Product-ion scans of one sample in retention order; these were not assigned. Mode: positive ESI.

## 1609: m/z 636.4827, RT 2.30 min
511.204 5
508.691 5
502.671 5
495.462 100
493.943 16
493.450 32
491.927 5
421.776 5
417.145 5
416.433 5
403.662 5
398.741 5
386.155 5
352.157 11
339.291 5
313.831 5
304.748 5
300.207 5
285.252 5
273.707 5
184.079 54
44.050 5

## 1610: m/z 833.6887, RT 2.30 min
831.097 2
815.672 3
789.558 1
579.271 1
495.465 2
185.082 2
184.081 100
166.070 1
104.108 2
86.095 2
60.083 1

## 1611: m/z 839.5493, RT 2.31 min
839.537 63
833.692 100
815.684 8
815.564 8
781.582 8
754.556 67
745.454 8
695.465 8
626.565 8
566.536 8
511.319 8
342.280 4
302.028 4
291.322 4
263.057 4
262.060 8
248.078 4
240.820 4
192.037 4
186.089 4
184.078 97
105.139 4

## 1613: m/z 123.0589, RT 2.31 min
123.063 11
108.070 2
106.038 5
96.049 5
95.070 5
94.064 2
82.057 5
81.044 5
80.054 100
79.044 5
78.035 56
70.088 2
57.039 2
53.041 7
52.019 2
51.896 2
51.025 2
50.021 2
47.002 2
42.983 2
42.037 7
41.029 5

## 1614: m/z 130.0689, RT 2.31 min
130.069 100
128.054 8
123.064 3
105.048 4
103.055 32
102.048 6
88.077 1
84.050 1
83.059 1
81.031 1
80.051 8
78.038 1
77.040 29
70.066 1
67.054 1
60.047 1
57.070 4
55.056 1
53.040 7
51.023 4
43.054 1
41.041 4

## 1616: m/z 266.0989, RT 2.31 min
266.100 6
230.263 3
178.077 2
154.086 1
136.067 100
131.034 2
130.032 1
119.046 1
103.038 3
78.985 3
73.033 4
59.053 1
57.069 1
45.034 2

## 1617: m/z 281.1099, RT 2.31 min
281.106 6
236.087 16
194.069 4
178.075 9
176.067 8
151.031 6
150.034 9
149.063 4
148.070 17
136.067 100
121.089 4
120.078 4
101.028 8
100.042 4
88.025 4
82.030 2
70.031 4
61.012 2
60.045 2
59.071 2
57.076 2
48.047 2

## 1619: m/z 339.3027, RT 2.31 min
318.318 23
300.309 34
284.102 23
282.288 45
265.264 23
149.135 23
135.116 23
121.109 45
120.083 45
109.104 34
107.086 23
104.055 23
97.099 34
95.088 100
93.077 23
85.103 23
83.090 76
81.072 34
69.072 57
67.058 23
57.033 45
55.055 45

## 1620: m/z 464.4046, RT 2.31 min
464.401 100
455.291 7
418.144 7
417.403 7
406.159 7
369.076 7
343.016 7
341.046 13
320.098 6
315.149 6
312.217 6
311.941 6
308.733 6
248.869 7
225.287 7
184.085 7
138.925 7
125.006 26
86.099 20
81.073 7
69.075 7
55.056 7

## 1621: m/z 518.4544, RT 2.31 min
518.456 100
464.407 6
401.910 3
389.981 3
381.309 6
358.651 2
357.194 2
356.241 2
351.258 2
346.256 2
345.117 3
342.953 2
330.853 3
219.116 3
184.083 8
159.071 6
154.904 3
125.003 8
86.102 3
63.087 2
56.954 2
44.052 2

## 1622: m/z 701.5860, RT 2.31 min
683.582 3
642.449 14
641.417 3
547.491 2
542.890 2
518.449 10
517.445 2
436.795 2
391.472 2
359.197 2
297.197 2
240.759 2
232.152 2
185.091 2
184.079 100
147.990 2
146.989 2
125.002 3
117.094 2
104.112 2
86.100 2
71.969 2

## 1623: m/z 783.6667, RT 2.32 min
781.228 3
765.564 3
724.549 12
723.531 3
701.534 8
642.538 29
641.548 5
626.548 3
624.523 3
600.535 3
356.305 3
262.064 7
185.082 8
184.079 100
175.152 2
146.981 3
131.071 2
105.074 3
102.042 2
98.990 2
86.098 5
50.927 2

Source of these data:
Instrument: ABI Sciex 6600 TripleTOF
Preparation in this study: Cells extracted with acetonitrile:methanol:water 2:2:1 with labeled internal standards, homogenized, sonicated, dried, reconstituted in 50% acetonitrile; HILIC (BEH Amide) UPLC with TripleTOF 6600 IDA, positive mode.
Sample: run type: pooled QC; material: Breast cancer cells; sample source: MCF-7 cell; chromatography: Reversed phase; ACQUITY UPLC BEH Amide (100 x 2.1mm,1.7um)
Study: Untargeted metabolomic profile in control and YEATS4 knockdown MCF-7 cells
